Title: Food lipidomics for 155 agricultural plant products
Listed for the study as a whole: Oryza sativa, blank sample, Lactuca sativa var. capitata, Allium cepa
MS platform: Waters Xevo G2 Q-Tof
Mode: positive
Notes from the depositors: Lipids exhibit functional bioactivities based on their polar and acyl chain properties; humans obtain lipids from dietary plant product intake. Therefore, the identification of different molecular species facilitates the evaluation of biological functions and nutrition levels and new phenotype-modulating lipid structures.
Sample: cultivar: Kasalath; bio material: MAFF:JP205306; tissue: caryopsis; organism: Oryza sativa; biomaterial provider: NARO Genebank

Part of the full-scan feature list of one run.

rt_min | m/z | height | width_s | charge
1.93 | 253.1440 | 8.9e2 | 10 | -
1.93 | 223.1337 | 6.9e2 | 11 | -
1.93 | 163.1322 | 5.9e2 | 7 | -
1.94 | 355.2858 | 1.0e3 | 5 | -
1.94 | 225.1086 | 9.5e2 | 9 | -
1.94 | 244.1586 | 8.7e2 | 7 | -
1.94 | 285.1736 | 8.3e2 | 8 | -
1.95 | 139.0498 | 9.3e2 | 14 | -
1.95 | 139.0723 | 7.1e2 | 9 | -
1.97 | 155.0693 | 5.9e2 | 20 | -
1.98 | 201.1133 | 1.2e3 | 12 | -
1.98 | 199.1709 | 8.1e2 | 12 | -
1.98 | 139.0770 | 7.4e2 | 11 | -
1.98 | 218.1427 | 6.3e2 | 5 | -
1.98 | 151.1076 | 6.2e2 | 5 | -
1.99 | 255.1541 | 9.0e2 | 4 | -
1.99 | 244.1500 | 6.2e2 | 6 | -
2.00 | 336.3287 | 1.7e3 | 5 | -
2.00 | 171.1496 | 1.3e3 | 32 | -
2.00 | 139.1122 | 7.9e2 | 3 | -
2.00 | 211.0945 | 7.5e2 | 14 | -
2.00 | 243.1243 | 7.5e2 | 6 | -
2.00 | 267.1451 | 7.0e2 | 9 | -
2.01 | 260.1494 | 1.2e3 | 7 | -
2.01 | 199.0936 | 8.1e2 | 4 | -
2.01 | 115.0716 | 7.5e2 | 4 | -
2.02 | 146.9793 | 7.6e2 | 28 | -
2.02 | 167.1044 | 7.4e2 | 7 | -
2.02 | 127.1157 | 6.4e2 | 6 | -
2.03 | 544.3357 | 1.6e3 | 3 | -
2.03 | 288.1828 | 1.0e3 | 15 | -
2.03 | 299.2602 | 8.5e2 | 3 | -
2.03 | 257.2099 | 8.3e2 | 4 | -
2.03 | 341.2094 | 7.7e2 | 2 | -
2.03 | 274.1556 | 6.6e2 | 5 | -
2.03 | 257.1366 | 6.3e2 | 17 | -
2.04 | 520.3393 | 1.1e3 | 5 | -
2.04 | 391.2775 | 8.0e2 | 3 | -
2.04 | 504.3332 | 7.0e2 | 9 | -
2.04 | 197.1537 | 6.8e2 | 23 | -
2.04 | 370.2924 | 6.5e2 | 3 | -
2.04 | 246.1322 | 6.4e2 | 4 | -
2.05 | 255.1614 | 1.3e3 | 8 | -
2.05 | 213.1129 | 1.3e3 | 7 | -
2.05 | 311.2964 | 1.2e3 | 5 | -
2.05 | 353.2619 | 5.9e2 | 5 | -
2.06 | 153.0907 | 1.0e3 | 28 | -
2.06 | 255.2320 | 7.1e2 | 15 | -
2.06 | 674.4382 | 6.5e2 | 7 | -
2.07 | 242.2104 | 1.7e3 | 8 | -
2.07 | 209.1193 | 9.5e2 | 7 | -
2.07 | 218.1361 | 6.9e2 | 5 | -
2.07 | 237.1810 | 6.2e2 | 5 | -
2.08 | 283.2611 | 6.5e2 | 9 | -
2.09 | 149.9287 | 1.4e3 | 7 | -
2.09 | 229.1397 | 7.7e2 | 9 | -
2.09 | 269.1717 | 7.4e2 | 9 | -
2.11 | 241.1461 | 9.6e2 | 9 | -
2.11 | 281.2501 | 6.2e2 | 16 | -
2.11 | 211.1675 | 5.9e2 | 5 | -
2.13 | 255.1570 | 9.9e2 | 10 | -
2.13 | 213.1511 | 8.9e2 | 9 | -
2.13 | 289.2719 | 6.5e2 | 5 | -
2.13 | 130.1613 | 6.1e2 | 10 | -
2.13 | 428.3758 | 6.0e2 | 8 | -
2.14 | 354.3358 | 1.6e3 | 10 | -
2.14 | 267.1525 | 8.4e2 | 6 | -
2.14 | 283.1532 | 7.8e2 | 11 | -
2.14 | 293.1750 | 7.1e2 | 8 | -
2.16 | 197.1174 | 1.4e3 | 12 | -
2.16 | 253.1458 | 9.3e2 | 10 | -
2.19 | 311.2928 | 1.3e3 | 8 | -
2.19 | 213.1125 | 7.7e2 | 6 | -
2.19 | 130.1580 | 6.5e2 | 10 | -
2.20 | 391.2879 | 1.0e3 | 11 | -
2.20 | 179.0713 | 9.9e2 | 4 | -
2.21 | 139.0738 | 1.3e3 | 7 | -
2.21 | 195.1334 | 1.0e3 | 16 | -
2.21 | 167.1045 | 8.3e2 | 5 | -
2.21 | 410.3734 | 6.3e2 | 4 | -
2.21 | 215.1280 | 6.3e2 | 7 | -
2.21 | 374.2974 | 6.2e2 | 4 | -
2.23 | 251.1713 | 8.4e2 | 10 | -
2.23 | 213.1439 | 7.5e2 | 6 | -
2.23 | 225.1137 | 7.3e2 | 10 | -
2.23 | 280.1623 | 6.7e2 | 20 | -
2.23 | 113.0603 | 6.5e2 | 6 | -
2.24 | 173.1166 | 8.9e2 | 7 | -
2.24 | 283.2613 | 7.8e2 | 10 | -
2.24 | 179.1070 | 6.7e2 | 16 | -
2.25 | 311.2999 | 1.3e3 | 4 | -
2.25 | 269.1438 | 1.0e3 | 7 | -
2.25 | 209.1151 | 1.0e3 | 4 | -
2.25 | 245.1389 | 8.3e2 | 10 | -
2.25 | 262.1632 | 7.0e2 | 12 | -
2.25 | 125.0962 | 6.0e2 | 4 | -
2.26 | 171.1022 | 1.2e3 | 23 | -
2.26 | 185.0782 | 1.0e3 | 4 | -
2.26 | 191.1018 | 7.7e2 | 2 | -
2.26 | 153.0941 | 7.6e2 | 14 | -
2.26 | 157.0884 | 6.9e2 | 3 | -
2.27 | 119.0929 | 9.7e2 | 7 | -
2.27 | 251.1837 | 9.2e2 | 4 | -
2.27 | 127.1128 | 8.0e2 | 4 | -
2.27 | 209.1536 | 7.8e2 | 6 | -
2.27 | 211.0955 | 7.7e2 | 4 | -
2.27 | 139.0544 | 6.9e2 | 5 | -
2.27 | 251.1283 | 6.2e2 | 6 | -
2.28 | 253.1759 | 6.6e2 | 2 | -
2.29 | 225.1109 | 1.4e3 | 13 | -
2.29 | 274.1656 | 8.8e2 | 20 | -
2.29 | 288.1769 | 7.4e2 | 6 | -
2.29 | 123.1188 | 9.6e2 | 1 | -
2.29 | 185.1182 | 8.8e2 | 31 | -
2.29 | 239.1649 | 6.4e2 | 2 | -
2.29 | 231.1232 | 6.2e2 | 3 | -
2.29 | 139.0787 | 6.0e2 | 2 | -
2.30 | 253.1412 | 1.5e3 | 3 | -
2.30 | 157.0839 | 1.1e3 | 12 | -
2.30 | 337.2696 | 1.1e3 | 2 | -
2.30 | 271.1541 | 7.6e2 | 14 | -
2.30 | 188.9583 | 1.6e3 | 19 | -
2.30 | 227.1994 | 6.8e2 | 4 | -
2.30 | 309.2705 | 6.8e2 | 3 | -
2.30 | 302.1976 | 5.9e2 | 8 | -
2.30 | 389.2673 | 5.9e2 | 7 | -
2.31 | 524.3785 | 1.1e3 | 5 | -
2.31 | 280.2633 | 9.5e2 | 3 | -
2.31 | 267.1416 | 8.8e2 | 1 | -
2.31 | 129.1015 | 7.9e2 | 10 | -
2.31 | 288.1806 | 7.4e2 | 12 | -
2.31 | 650.4444 | 6.7e2 | 5 | -
2.31 | 213.1149 | 1.0e3 | 2 | -
2.31 | 223.1350 | 7.9e2 | 5 | -
2.31 | 195.1051 | 6.7e2 | 4 | -
2.32 | 361.2966 | 1.0e3 | 5 | -
2.32 | 237.1441 | 9.6e2 | 5 | -
2.32 | 244.1579 | 7.0e2 | 8 | -
2.32 | 318.1904 | 6.4e2 | 9 | -
2.33 | 524.3587 | 8.6e2 | 4 | -
2.33 | 195.1386 | 8.1e2 | 14 | -
2.33 | 281.2462 | 7.1e2 | 6 | -
2.33 | 151.0956 | 6.8e2 | 8 | -
2.33 | 127.0758 | 6.2e2 | 4 | -
2.34 | 229.1433 | 1.6e3 | 36 | -
2.34 | 281.2538 | 1.0e3 | 6 | -
2.34 | 239.1569 | 8.7e2 | 5 | -
2.34 | 179.1070 | 7.9e2 | 5 | -
2.37 | 246.1683 | 1.0e3 | 6 | -
2.38 | 213.1116 | 1.2e3 | 22 | -
2.38 | 139.0512 | 1.0e3 | 7 | -
2.38 | 271.1501 | 6.3e2 | 3 | -
2.39 | 209.1178 | 1.1e3 | 33 | -
2.39 | 255.1206 | 7.8e2 | 8 | -
2.39 | 123.1160 | 6.5e2 | 5 | -
2.40 | 269.1396 | 9.0e2 | 9 | -
2.41 | 237.1478 | 8.6e2 | 5 | -
2.41 | 199.1328 | 7.8e2 | 4 | -
2.41 | 130.1565 | 7.7e2 | 8 | -
2.41 | 225.1476 | 6.5e2 | 6 | -
2.42 | 283.2590 | 8.7e2 | 5 | -
2.42 | 338.3350 | 6.9e2 | 3 | -
2.42 | 223.0918 | 6.5e2 | 4 | -
2.42 | 245.1374 | 6.5e2 | 6 | -
2.43 | 171.1450 | 1.1e3 | 4 | -
2.43 | 311.2936 | 1.1e3 | 10 | -
2.43 | 269.1752 | 7.6e2 | 13 | -
2.43 | 280.1675 | 6.8e2 | 4 | -
2.43 | 212.1371 | 6.4e2 | 4 | -
2.45 | 155.1073 | 1.2e3 | 35 | -
2.45 | 267.1645 | 7.4e2 | 4 | -
2.45 | 187.1282 | 7.4e2 | 2 | -
2.45 | 293.1704 | 6.2e2 | 8 | -
2.46 | 188.9576 | 1.2e3 | 6 | -
2.46 | 260.1513 | 1.0e3 | 17 | -
2.46 | 269.1370 | 7.5e2 | 3 | -
2.46 | 239.1308 | 7.4e2 | 4 | -
2.46 | 351.2477 | 7.2e2 | 5 | -
2.46 | 229.1049 | 6.7e2 | 5 | -
2.46 | 567.3804 | 6.6e2 | 5 | -
2.46 | 281.1731 | 5.9e2 | 4 | -
2.47 | 391.2819 | 1.3e3 | 16 | -
2.47 | 197.1166 | 1.2e3 | 6 | -
2.47 | 115.0740 | 1.2e3 | 1 | -
2.47 | 205.0878 | 1.1e3 | 4 | -
2.47 | 197.1537 | 8.3e2 | 4 | -
2.47 | 113.0582 | 7.0e2 | 2 | -
2.47 | 239.1250 | 6.4e2 | 2 | -
2.47 | 276.1469 | 6.2e2 | 11 | -
2.47 | 271.1571 | 6.0e2 | 3 | -
2.47 | 139.0482 | 9.5e2 | 2 | -
2.47 | 251.1859 | 8.9e2 | 12 | -
2.47 | 199.0964 | 7.8e2 | 20 | -
2.47 | 115.0795 | 7.4e2 | 2 | -
2.47 | 482.3268 | 6.8e2 | 4 | -
2.47 | 223.1317 | 6.5e2 | 2 | -
2.47 | 438.3768 | 6.5e2 | 4 | -
2.47 | 318.1941 | 9.2e2 | 6 | -
2.47 | 179.1084 | 8.9e2 | 6 | -
2.47 | 352.3244 | 7.4e2 | 3 | -
